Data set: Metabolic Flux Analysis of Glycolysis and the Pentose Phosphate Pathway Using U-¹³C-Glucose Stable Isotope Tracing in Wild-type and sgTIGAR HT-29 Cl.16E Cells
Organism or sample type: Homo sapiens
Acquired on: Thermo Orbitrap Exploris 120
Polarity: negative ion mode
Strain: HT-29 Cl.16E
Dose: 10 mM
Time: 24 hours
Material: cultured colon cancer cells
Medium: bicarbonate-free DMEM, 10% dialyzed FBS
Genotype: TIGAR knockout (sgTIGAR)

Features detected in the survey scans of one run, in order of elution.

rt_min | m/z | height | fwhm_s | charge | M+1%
4.72 | 461.2018 | 4.7e5 | 2 | - | -
4.72 | 447.1550 | 2.2e5 | 2 | - | -
4.73 | 92.0345 | 5.7e5 | 1 | - | -
4.73 | 189.0484 | 4.7e5 | 1 | - | -
4.73 | 353.1491 | 3.9e5 | 3 | - | -
4.73 | 389.1259 | 3.3e5 | 6 | - | -
4.73 | 428.5927 | 2.3e5 | 4 | - | -
4.73 | 508.2186 | 2.2e5 | 2 | - | -
4.73 | 190.0163 | 1.9e6 | 3 | - | -
4.73 | 192.0230 | 1.4e6 | 2 | - | -
4.73 | 191.0196 | 6.8e5 | 3 | - | -
4.73 | 187.0417 | 5.5e5 | 3 | - | -
4.74 | 186.0384 | 6.5e5 | 5 | - | -
4.74 | 521.1916 | 2.1e5 | 2 | 1 | 49
4.74 | 520.1882 | 2.1e5 | 2 | - | -
4.74 | 350.0445 | 1.9e5 | 3 | - | -
4.75 | 430.1960 | 3.5e5 | 3 | - | -
4.76 | 415.1461 | 5.7e5 | 3 | - | -
4.76 | 90.0188 | 5.0e5 | 2 | - | -
4.76 | 194.9058 | 2.9e5 | 3 | - | -
4.76 | 475.1668 | 1.9e5 | 3 | - | -
4.76 | 493.1917 | 4.4e5 | 3 | - | -
4.76 | 478.1414 | 7.2e5 | 3 | 1 | 19
4.77 | 484.1615 | 2.0e5 | 3 | - | -
4.77 | 118.0510 | 1.1e6 | 1 | - | -
4.77 | 401.1387 | 2.3e5 | 3 | - | -
4.78 | 106.0420 | 8.6e5 | 1 | - | -
4.78 | 286.1239 | 9.0e5 | 2 | - | -
4.78 | 162.0683 | 7.4e5 | 2 | 1 | 5
4.78 | 404.1046 | 3.5e5 | 5 | - | -
4.79 | 308.0988 | 1.7e6 | 2 | 1 | 14
4.79 | 90.0188 | 1.5e6 | 2 | - | -
4.79 | 311.1088 | 1.1e6 | 2 | 1 | 11
4.79 | 416.1447 | 9.1e5 | 6 | - | -
4.79 | 116.9286 | 8.2e5 | 5 | - | -
4.79 | 317.1289 | 7.7e5 | 2 | - | -
4.79 | 318.1323 | 4.3e5 | 2 | - | -
4.79 | 278.9814 | 3.3e5 | 4 | - | -
4.79 | 177.0694 | 3.0e5 | 2 | 1 | 13
4.79 | 228.1095 | 1.9e5 | 2 | - | -
4.79 | 87.0088 | 2.0e6 | 2 | 1 | 4
4.79 | 170.0572 | 1.7e6 | 1 | - | -
4.79 | 118.0510 | 1.7e6 | 2 | 1 | 6
4.79 | 656.9967 | 3.4e5 | 18 | - | -
4.79 | 101.0244 | 3.2e5 | 2 | - | -
4.79 | 301.1250 | 3.0e5 | 3 | - | -
4.79 | 123.0484 | 2.8e5 | 2 | - | -
4.79 | 172.0219 | 2.7e5 | 3 | - | -
4.79 | 509.0217 | 2.2e5 | 19 | - | -
4.80 | 185.0762 | 7.4e5 | 2 | - | -
4.80 | 117.0194 | 6.9e5 | 2 | - | -
4.80 | 177.0405 | 6.6e5 | 2 | - | -
4.80 | 159.0299 | 6.3e5 | 2 | - | -
4.80 | 367.1053 | 5.6e5 | 2 | 1 | 14
4.80 | 203.0866 | 5.2e5 | 3 | - | -
4.80 | 125.0244 | 5.0e5 | 2 | - | -
4.80 | 99.0087 | 4.1e5 | 2 | - | -
4.80 | 200.0678 | 2.3e5 | 3 | - | -
4.80 | 167.0657 | 1.9e5 | 10 | - | -
4.80 | 359.1195 | 8.2e5 | 2 | 1 | 11
4.80 | 410.9874 | 4.5e5 | 19 | - | -
4.80 | 112.0517 | 4.5e5 | 18 | - | -
4.80 | 85.0295 | 4.4e5 | 2 | - | -
4.80 | 328.9843 | 2.5e5 | 19 | - | -
4.80 | 71.0138 | 2.2e5 | 1 | - | -
4.81 | 170.0572 | 1.6e6 | 1 | - | -
4.81 | 551.0323 | 3.4e5 | 20 | - | -
4.81 | 633.0353 | 2.6e5 | 18 | - | -
4.81 | 387.0262 | 8.0e5 | 21 | - | -
4.81 | 469.0292 | 4.9e5 | 20 | - | -
4.81 | 427.0186 | 2.3e5 | 19 | - | -
4.81 | 738.9998 | 2.2e5 | 14 | - | -
4.81 | 590.9674 | 2.2e5 | 18 | - | -
4.82 | 105.0387 | 5.3e5 | 2 | - | -
4.82 | 194.9058 | 3.3e5 | 1 | - | -
4.82 | 492.9905 | 2.9e5 | 19 | - | -
4.83 | 91.0505 | 8.4e5 | 18 | - | -
4.84 | 194.9058 | 5.5e5 | 2 | - | -
4.84 | 267.0487 | 4.6e5 | 3 | - | -
4.85 | 345.0155 | 2.8e5 | 20 | - | -
4.86 | 353.1492 | 2.3e5 | 3 | - | -
4.86 | 247.0320 | 2.2e5 | 2 | - | -
4.86 | 290.1374 | 3.3e5 | 2 | - | -
4.86 | 116.0717 | 7.1e5 | 3 | 1 | 5
4.87 | 88.0404 | 2.3e5 | 7 | - | -
4.88 | 143.9915 | 7.1e5 | 6 | - | -
4.89 | 574.9936 | 3.5e5 | 19 | - | -
4.89 | 672.9707 | 2.1e5 | 19 | - | -
4.90 | 112.0517 | 3.6e5 | 2 | - | -
4.91 | 116.9286 | 8.4e5 | 17 | - | -
4.91 | 420.0796 | 1.9e5 | 4 | 2 | 79
4.92 | 143.9915 | 7.7e5 | 2 | - | -
4.93 | 116.9725 | 3.7e5 | 19 | - | -
4.95 | 92.0345 | 4.6e5 | 6 | - | -
4.95 | 154.0622 | 9.1e5 | 4 | - | -
4.95 | 194.9058 | 8.0e5 | 9 | - | -
4.95 | 203.0231 | 1.9e5 | 31 | - | -
4.96 | 128.0353 | 2.3e5 | 4 | - | -
4.99 | 168.0246 | 7.6e5 | 1 | 1 | 3
5.00 | 92.0345 | 4.4e5 | 3 | - | -
5.00 | 374.0834 | 4.2e5 | 3 | - | -
5.00 | 314.0624 | 3.4e5 | 2 | - | -
5.03 | 103.0037 | 3.0e5 | 4 | - | -
5.04 | 143.9915 | 7.2e5 | 7 | - | -
5.04 | 223.0200 | 4.6e5 | 6 | - | -
5.05 | 185.0762 | 2.0e5 | 4 | - | -
5.06 | 78.9590 | 1.9e5 | 8 | - | -
5.07 | 265.0331 | 4.2e5 | 4 | - | -
5.09 | 154.0622 | 1.1e6 | 8 | - | -
5.10 | 152.9958 | 6.5e5 | 1 | - | -
5.10 | 460.0578 | 4.2e5 | 4 | 1 | 19
5.10 | 114.0561 | 3.3e5 | 69 | 1 | 14
5.10 | 542.0608 | 3.0e5 | 4 | - | -
5.10 | 219.0650 | 2.1e5 | 2 | - | -
5.10 | 140.0118 | 1.8e6 | 1 | - | -
5.10 | 92.0345 | 5.0e5 | 5 | - | -
5.10 | 378.0547 | 4.7e5 | 4 | - | -
5.10 | 400.0367 | 2.4e5 | 4 | - | -
5.10 | 118.0695 | 2.3e5 | 3 | - | -
5.11 | 697.0957 | 2.9e5 | 3 | 1 | 22
5.11 | 296.0517 | 1.9e6 | 3 | 1 | 10
5.11 | 533.0895 | 7.6e5 | 3 | 1 | 19
5.11 | 302.0363 | 5.7e5 | 3 | 1 | 13
5.11 | 691.1343 | 3.8e5 | 2 | 1 | 28
5.11 | 770.1274 | 3.7e5 | 2 | - | -
5.11 | 467.0603 | 3.1e5 | 2 | - | -
5.11 | 195.0510 | 2.9e5 | 4 | - | -
5.11 | 272.0072 | 2.5e5 | 4 | - | -
5.11 | 536.0640 | 2.1e5 | 3 | - | -
5.11 | 156.0059 | 2.0e5 | 2 | - | -
5.12 | 152.9959 | 1.6e6 | 2 | 1 | 4
5.12 | 688.1242 | 1.1e6 | 2 | 1 | 20
5.12 | 78.9590 | 1.0e6 | 3 | - | -
5.12 | 454.0965 | 9.5e5 | 2 | 1 | 20
5.12 | 615.0924 | 5.5e5 | 3 | 1 | 22
5.12 | 313.9739 | 5.2e5 | 2 | - | -
5.12 | 925.1619 | 4.1e5 | 2 | 1 | 34
5.12 | 666.1428 | 3.3e5 | 2 | 1 | 20
5.12 | 429.1044 | 2.9e5 | 2 | - | -
5.12 | 473.0683 | 2.9e5 | 2 | - | -
5.12 | 852.1305 | 2.3e5 | 2 | 1 | 31
5.12 | 928.1721 | 2.2e5 | 2 | 1 | 28
5.12 | 903.1812 | 2.1e5 | 2 | 1 | 34
5.12 | 556.1648 | 2.0e5 | 2 | - | -
5.12 | 704.0981 | 2.0e5 | 2 | - | -
5.12 | 779.3112 | 1.5e6 | 2 | 1 | 11
5.12 | 146.9660 | 8.6e5 | 1 | - | -
5.12 | 777.3045 | 4.4e5 | 2 | 1 | 75
5.12 | 179.0561 | 2.8e5 | 27 | - | -
5.12 | 215.0456 | 2.7e5 | 2 | - | -
5.12 | 236.0306 | 2.3e5 | 3 | - | -
5.12 | 571.2152 | 2.0e5 | 3 | - | -
5.12 | 78.9581 | 1.9e5 | 2 | - | -
5.13 | 759.2441 | 1.1e6 | 2 | 1 | 31
5.13 | 202.0788 | 9.6e5 | 3 | 1 | 14
5.13 | 154.0625 | 8.1e5 | 2 | - | -
5.13 | 771.2844 | 6.3e5 | 2 | 1 | 17
5.13 | 203.0867 | 5.5e5 | 2 | - | -
5.13 | 619.2241 | 2.8e5 | 2 | 1 | 20
5.13 | 88.0404 | 2.5e5 | 25 | - | -
5.13 | 567.2016 | 2.2e5 | 3 | - | -
5.13 | 627.2510 | 6.0e5 | 3 | - | -
5.13 | 92.0345 | 5.0e5 | 4 | - | -
5.13 | 324.0937 | 3.6e5 | 2 | 1 | 17
5.13 | 459.1943 | 2.2e5 | 3 | - | -
5.13 | 435.1732 | 2.0e5 | 2 | 1 | 20
5.13 | 607.1840 | 5.1e5 | 3 | 1 | 22
5.13 | 112.0517 | 4.2e5 | 13 | - | -
5.13 | 625.2443 | 2.1e5 | 3 | - | -
5.14 | 389.1259 | 3.2e5 | 3 | - | -
5.14 | 416.1448 | 1.4e6 | 3 | - | -
5.17 | 146.9660 | 1.9e6 | 3 | - | -
5.17 | 201.0255 | 1.5e6 | 28 | - | -
5.17 | 143.9915 | 6.6e5 | 3 | - | -
5.18 | 305.0231 | 6.1e5 | 11 | 1 | 10
5.18 | 387.0262 | 4.3e5 | 10 | 1 | 12
5.18 | 116.9725 | 3.2e5 | 3 | - | -
5.18 | 345.0155 | 2.1e5 | 9 | - | -
5.18 | 574.9935 | 2.0e5 | 9 | 1 | 20
5.19 | 112.0517 | 4.1e5 | 15 | - | -
5.19 | 447.0344 | 2.0e5 | 12 | - | -
5.19 | 91.0505 | 5.6e5 | 4 | - | -
5.19 | 223.0200 | 4.1e5 | 11 | - | -
5.19 | 469.0292 | 2.6e5 | 10 | - | -
5.19 | 551.0324 | 2.0e5 | 10 | 1 | 18
5.20 | 146.9660 | 1.9e6 | 5 | - | -
5.20 | 410.9874 | 3.0e5 | 10 | - | -
5.20 | 143.9914 | 6.6e5 | 2 | 1 | 3
5.20 | 217.0030 | 6.1e5 | 50 | - | -
5.21 | 203.0231 | 2.3e5 | 9 | - | -
5.23 | 346.0558 | 3.5e5 | 3 | 1 | 17
5.23 | 351.0725 | 6.3e5 | 3 | - | -
5.23 | 352.0759 | 5.8e5 | 3 | - | -
5.23 | 353.0793 | 3.6e5 | 3 | - | -
5.24 | 194.9058 | 1.2e6 | 7 | - | -
5.24 | 92.0345 | 4.0e5 | 5 | - | -
5.24 | 78.9590 | 1.2e6 | 3 | - | -
5.24 | 110.9853 | 2.9e5 | 3 | - | -
5.24 | 296.9734 | 1.9e5 | 3 | - | -
5.25 | 201.0255 | 1.5e6 | 5 | - | -
5.26 | 276.1024 | 2.2e5 | 4 | - | -
5.26 | 165.0590 | 2.9e5 | 2 | 1 | 18
5.26 | 382.1216 | 2.0e5 | 2 | - | -
5.27 | 116.9286 | 8.1e5 | 13 | - | -
5.27 | 167.0657 | 6.1e5 | 3 | - | -
5.27 | 161.0455 | 3.4e5 | 3 | 1 | 8
5.27 | 675.1547 | 4.8e5 | 2 | 1 | 55
5.27 | 669.1346 | 3.8e5 | 2 | 1 | 22
5.28 | 674.1513 | 6.2e5 | 2 | - | -
5.31 | 195.0509 | 2.5e5 | 1 | - | -
5.32 | 321.1304 | 2.7e5 | 4 | 1 | 18
5.32 | 649.0559 | 2.3e5 | 2 | 1 | 16
5.32 | 193.0263 | 3.6e5 | 1 | - | -
5.32 | 654.0729 | 3.5e5 | 2 | 1 | 68
5.32 | 749.1221 | 3.0e5 | 2 | - | -
5.32 | 734.1103 | 2.3e5 | 2 | 1 | 66
5.32 | 195.0330 | 1.9e5 | 1 | - | -
5.33 | 549.0841 | 9.8e5 | 3 | - | -
5.33 | 572.0693 | 7.4e5 | 2 | 1 | 54
5.33 | 694.1175 | 7.3e5 | 2 | 1 | 66
5.33 | 671.1320 | 5.7e5 | 3 | - | -
5.33 | 689.1007 | 4.8e5 | 2 | 1 | 24
5.33 | 754.1389 | 4.5e5 | 2 | 1 | 70
5.33 | 529.0070 | 3.7e5 | 18 | - | -
5.33 | 548.0807 | 3.6e5 | 3 | - | -
5.33 | 196.0364 | 3.0e5 | 1 | - | -
5.33 | 540.0539 | 1.8e6 | 3 | 1 | 19
5.33 | 662.1019 | 8.8e5 | 3 | 1 | 28
5.33 | 106.0693 | 4.4e5 | 2 | - | -
5.33 | 567.0525 | 4.2e5 | 3 | 1 | 18
5.33 | 322.0901 | 4.1e5 | 3 | - | -
5.33 | 544.0673 | 3.9e5 | 2 | - | -
5.33 | 197.0395 | 2.9e5 | 1 | - | -
5.33 | 74.6821 | 2.6e5 | 3 | - | -
5.33 | 158.9391 | 2.0e5 | 3 | - | -
5.33 | 74.7936 | 1.9e5 | 2 | - | -
5.33 | 666.1155 | 1.9e5 | 3 | - | -
5.34 | 318.0766 | 1.1e6 | 3 | 1 | 16
5.34 | 132.0487 | 9.1e5 | 1 | - | -
5.34 | 320.0833 | 6.5e5 | 2 | 1 | 33
5.34 | 134.0473 | 4.3e5 | 8 | - | -
5.34 | 670.1285 | 2.5e5 | 3 | - | -
5.34 | 195.0331 | 8.4e5 | 1 | - | -
5.34 | 130.0420 | 8.1e5 | 1 | - | -
5.34 | 236.0402 | 7.0e5 | 2 | - | -
5.34 | 131.0454 | 6.5e5 | 1 | - | -
5.34 | 91.0505 | 6.4e5 | 6 | - | -
5.34 | 103.0593 | 5.1e5 | 1 | - | -
5.34 | 147.0491 | 4.4e5 | 1 | - | -
5.34 | 323.0934 | 4.3e5 | 3 | 1 | 35
5.34 | 104.0627 | 4.0e5 | 1 | - | -
5.34 | 235.0369 | 3.9e5 | 2 | - | -
5.34 | 231.0235 | 2.4e5 | 1 | - | -
5.34 | 274.4828 | 2.1e5 | 11 | - | -
5.34 | 233.0302 | 2.1e5 | 1 | - | -
5.35 | 306.0766 | 4.4e5 | 4 | - | -
5.35 | 521.9834 | 3.0e5 | 21 | - | -
5.35 | 255.0477 | 2.8e5 | 4 | - | -
5.35 | 846.1875 | 5.7e5 | 2 | 1 | 67
5.35 | 136.0244 | 4.9e5 | 6 | - | -
5.35 | 868.1691 | 4.6e5 | 2 | 1 | 61
5.35 | 845.1840 | 4.4e5 | 2 | - | -
5.35 | 867.1660 | 3.2e5 | 2 | - | -
5.35 | 863.1518 | 3.0e5 | 2 | 1 | 47
5.35 | 844.1806 | 2.5e5 | 2 | - | -
5.35 | 170.0572 | 2.4e5 | 5 | - | -
5.35 | 421.1575 | 2.4e5 | 2 | - | -
5.35 | 840.1673 | 2.4e5 | 2 | - | -
5.35 | 824.2051 | 2.3e5 | 2 | 1 | 70
5.35 | 823.2023 | 2.1e5 | 2 | - | -
5.35 | 819.1886 | 2.0e5 | 2 | - | -
5.35 | 866.1621 | 1.9e5 | 2 | - | -
5.36 | 201.0711 | 1.3e6 | 5 | - | -
5.36 | 200.9862 | 1.2e6 | 1 | 1 | 11
5.36 | 115.0222 | 9.8e5 | 3 | - | -
5.36 | 528.0036 | 5.2e5 | 18 | - | -
5.36 | 841.1705 | 4.6e5 | 2 | 1 | 38
5.36 | 152.0597 | 2.6e5 | 2 | - | -
5.36 | 232.9775 | 2.3e5 | 2 | - | -
5.36 | 100.9336 | 2.0e6 | 2 | - | -
5.36 | 187.9842 | 2.0e6 | 2 | - | -
5.36 | 195.0331 | 2.0e6 | 2 | - | -
5.36 | 320.0978 | 1.7e6 | 2 | - | -
5.36 | 197.0398 | 1.6e6 | 3 | - | -
5.36 | 173.0445 | 1.5e6 | 2 | - | -
5.36 | 112.0122 | 8.9e5 | 3 | - | -
5.36 | 113.0155 | 7.5e5 | 4 | - | -
5.36 | 116.0255 | 6.7e5 | 3 | - | -
5.36 | 169.9736 | 6.6e5 | 2 | - | -
5.36 | 185.9775 | 5.9e5 | 2 | - | -
5.36 | 231.0986 | 5.9e5 | 2 | - | -
5.36 | 186.9808 | 5.4e5 | 3 | - | -
5.36 | 318.0909 | 4.5e5 | 2 | - | -
5.36 | 170.0345 | 3.8e5 | 3 | - | -
5.36 | 195.0510 | 3.7e5 | 4 | - | -
5.36 | 188.9843 | 2.6e5 | 2 | - | -
5.36 | 235.1120 | 2.5e5 | 2 | - | -
5.36 | 167.9669 | 2.4e5 | 1 | - | -
5.36 | 247.9779 | 1.9e5 | 2 | - | -
5.36 | 152.0668 | 1.9e5 | 2 | - | -
5.37 | 200.9863 | 1.8e6 | 2 | 1 | 7
5.37 | 202.0788 | 1.6e6 | 3 | 1 | 14
5.37 | 319.0944 | 1.2e6 | 2 | - | -
5.37 | 321.1012 | 1.1e6 | 2 | - | -
5.37 | 172.0412 | 9.9e5 | 3 | - | -
5.37 | 344.0863 | 9.1e5 | 2 | - | -
5.37 | 368.0750 | 7.3e5 | 2 | - | -
5.37 | 367.0716 | 6.4e5 | 2 | - | -
5.37 | 250.9879 | 6.2e5 | 2 | - | -
5.37 | 183.9707 | 4.9e5 | 3 | 1 | 15
5.37 | 527.0002 | 4.2e5 | 20 | - | -
5.37 | 249.9846 | 3.5e5 | 3 | - | -
5.37 | 343.0828 | 3.4e5 | 2 | - | -
5.37 | 365.0649 | 2.9e5 | 2 | - | -
5.37 | 538.1136 | 2.9e5 | 2 | - | -
5.37 | 156.9965 | 2.8e5 | 2 | - | -
5.37 | 363.0582 | 2.8e5 | 2 | - | -
5.37 | 363.0701 | 2.6e5 | 1 | - | -
5.37 | 174.9884 | 2.4e5 | 2 | - | -
5.37 | 234.1087 | 2.3e5 | 2 | - | -
5.37 | 537.1101 | 2.2e5 | 2 | - | -
5.37 | 360.0604 | 1.9e5 | 2 | - | -
5.37 | 347.0964 | 1.0e6 | 2 | - | -
5.37 | 346.0931 | 1.0e6 | 2 | - | -
5.37 | 203.0866 | 9.3e5 | 3 | - | -
5.37 | 90.0471 | 8.1e5 | 1 | - | -
5.37 | 345.0897 | 8.1e5 | 2 | - | -
5.37 | 342.0795 | 7.5e5 | 2 | - | -
5.37 | 366.0682 | 6.5e5 | 2 | - | -
5.37 | 114.0188 | 5.8e5 | 4 | - | -
5.37 | 317.0878 | 5.1e5 | 2 | - | -
5.37 | 168.0278 | 4.7e5 | 3 | - | -
5.37 | 372.9633 | 4.7e5 | 2 | - | -
5.37 | 447.0899 | 4.6e5 | 1 | - | -
5.37 | 364.0617 | 4.3e5 | 2 | - | -
5.37 | 341.0762 | 4.0e5 | 2 | - | -
5.37 | 171.0379 | 4.0e5 | 3 | - | -
5.37 | 152.0635 | 3.9e5 | 2 | - | -
5.37 | 540.1200 | 3.1e5 | 2 | - | -
5.37 | 87.0088 | 3.0e5 | 3 | - | -
5.37 | 379.1358 | 2.8e5 | 2 | - | -
5.37 | 530.0103 | 2.6e5 | 17 | 1 | 48
5.37 | 541.1233 | 2.4e5 | 2 | - | -
5.37 | 239.0773 | 2.4e5 | 2 | - | -
5.37 | 446.0867 | 2.4e5 | 2 | - | -
5.37 | 362.0670 | 2.3e5 | 2 | - | -
5.37 | 539.1169 | 2.3e5 | 2 | - | -
5.37 | 315.0810 | 2.1e5 | 1 | - | -
5.37 | 175.0159 | 2.1e5 | 2 | - | -
5.37 | 382.0423 | 1.9e5 | 2 | - | -
5.37 | 369.0784 | 5.6e5 | 2 | - | -
5.37 | 73.0206 | 3.8e5 | 3 | - | -
5.37 | 469.0717 | 3.1e5 | 1 | - | -
5.37 | 476.1393 | 3.0e5 | 2 | - | -
5.37 | 211.0748 | 2.4e5 | 2 | - | -
5.37 | 384.0490 | 2.0e5 | 2 | - | -
5.37 | 245.9711 | 2.0e5 | 2 | - | -
5.38 | 74.0239 | 8.7e5 | 3 | - | -
5.38 | 194.0298 | 7.9e5 | 4 | - | -
5.38 | 223.0838 | 7.5e5 | 2 | - | -
5.38 | 221.0771 | 5.0e5 | 2 | - | -
5.38 | 247.1041 | 4.0e5 | 2 | - | -
5.38 | 192.0231 | 3.5e5 | 4 | - | -
5.38 | 210.0715 | 3.5e5 | 2 | - | -
5.38 | 304.0754 | 3.5e5 | 2 | - | -
5.38 | 209.0681 | 3.1e5 | 2 | - | -
5.38 | 207.0614 | 3.0e5 | 2 | - | -
5.38 | 71.0139 | 2.4e5 | 3 | - | -
5.38 | 226.0939 | 2.0e6 | 2 | - | -
5.38 | 111.0088 | 1.9e6 | 4 | - | -
5.38 | 225.0905 | 1.2e6 | 2 | - | -
5.38 | 309.0922 | 1.1e6 | 2 | - | -
5.38 | 308.0888 | 1.0e6 | 2 | - | -
5.38 | 310.0955 | 8.0e5 | 2 | - | -
5.38 | 89.0437 | 7.8e5 | 2 | - | -
5.38 | 407.0673 | 7.4e5 | 2 | 2 | 82
5.38 | 117.0104 | 6.6e5 | 3 | - | -
5.38 | 92.0345 | 6.6e5 | 8 | - | -
5.38 | 307.0855 | 6.5e5 | 2 | - | -
5.38 | 306.0822 | 5.9e5 | 2 | - | -
5.38 | 305.0789 | 5.3e5 | 2 | - | -
5.38 | 224.0872 | 4.0e5 | 2 | - | -
5.38 | 404.5589 | 3.8e5 | 3 | - | -
5.38 | 815.1419 | 2.6e5 | 3 | - | -
5.38 | 351.0492 | 2.6e5 | 2 | - | -
5.38 | 204.0513 | 2.4e5 | 3 | - | -
5.39 | 88.0404 | 1.9e6 | 2 | - | -
5.39 | 119.0171 | 1.7e6 | 2 | - | -
5.39 | 118.0138 | 1.5e6 | 2 | - | -
5.39 | 115.0037 | 8.2e5 | 2 | - | -
5.39 | 118.0331 | 4.6e5 | 2 | - | -
5.39 | 331.0742 | 3.9e5 | 2 | - | -
5.39 | 330.0709 | 3.2e5 | 2 | - | -
5.39 | 352.0527 | 2.9e5 | 2 | - | -
5.39 | 332.0776 | 2.5e5 | 2 | - | -
5.39 | 816.1456 | 2.5e5 | 2 | 1 | 71
5.39 | 329.0674 | 2.4e5 | 1 | - | -
5.39 | 350.0459 | 2.2e5 | 2 | - | -
5.39 | 354.0594 | 2.2e5 | 2 | - | -
5.39 | 173.0092 | 1.3e6 | 2 | 1 | 10
